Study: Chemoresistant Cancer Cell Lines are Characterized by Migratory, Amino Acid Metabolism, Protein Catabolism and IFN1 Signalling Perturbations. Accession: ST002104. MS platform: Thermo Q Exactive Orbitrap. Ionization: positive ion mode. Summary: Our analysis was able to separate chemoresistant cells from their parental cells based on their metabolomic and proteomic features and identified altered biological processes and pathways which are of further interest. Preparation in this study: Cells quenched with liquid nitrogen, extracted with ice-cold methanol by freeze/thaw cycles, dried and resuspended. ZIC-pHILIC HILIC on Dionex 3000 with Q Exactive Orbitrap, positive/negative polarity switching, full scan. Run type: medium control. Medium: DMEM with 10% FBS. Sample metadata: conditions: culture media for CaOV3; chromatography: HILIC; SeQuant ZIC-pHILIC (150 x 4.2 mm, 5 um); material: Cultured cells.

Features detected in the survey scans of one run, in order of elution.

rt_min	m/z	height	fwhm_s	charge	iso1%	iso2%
11.88	212.897	1.1e6	49	-	-	-
11.88	175.071	1.0e6	12	-	-	-
11.88	383.217	7.4e5	49	-	-	-
11.88	1069.668	7.4e5	10	-	-	-
11.88	90.091	7.1e5	56	-	-	-
11.89	143.082	1.4e6	15	-	-	-
11.89	238.915	1.4e6	49	-	-	-
11.89	276.196	1.4e6	65	-	-	-
11.89	146.971	1.3e6	11	-	-	-
11.91	315.159	7.8e5	13	-	-	-
11.92	315.043	7.3e5	18	-	-	-
11.92	340.217	6.8e5	14	-	-	-
11.94	250.051	2.9e6	17	-	-	-
11.94	203.139	2.3e6	15	-	-	-
11.94	445.165	1.6e6	44	-	-	-
11.94	212.134	1.0e6	6	-	-	-
11.94	276.144	7.6e5	7	-	-	-
11.95	144.963	3.0e6	8	-	-	-
11.95	145.004	2.1e6	4	-	-	-
11.95	212.062	1.5e6	11	-	-	-
11.95	146.961	1.3e6	13	-	-	-
11.95	147.002	9.2e5	15	-	-	-
11.95	146.996	9.0e5	8	-	-	-
11.95	273.041	7.3e5	20	-	-	-
11.95	128.954	7.2e5	13	-	-	-
11.97	856.037	1.3e6	5	-	-	-
11.97	146.965	8.3e5	24	-	-	-
11.98	950.929	1.6e6	25	-	-	-
11.98	127.050	1.3e6	16	-	-	-
11.98	144.938	1.1e6	24	-	-	-
11.98	1069.419	8.6e5	10	-	-	-
11.98	204.030	7.3e5	28	-	-	-
12.00	121.958	1.3e6	63	-	-	-
12.00	855.940	9.2e5	7	-	-	-
12.01	194.085	1.5e6	35	-	-	-
12.03	855.839	1.1e6	13	-	-	-
12.03	123.055	7.7e5	89	-	-	-
12.04	118.051	2.1e6	16	-	-	-
12.04	224.113	7.9e5	24	-	-	-
12.06	118.101	3.1e6	4	-	-	-
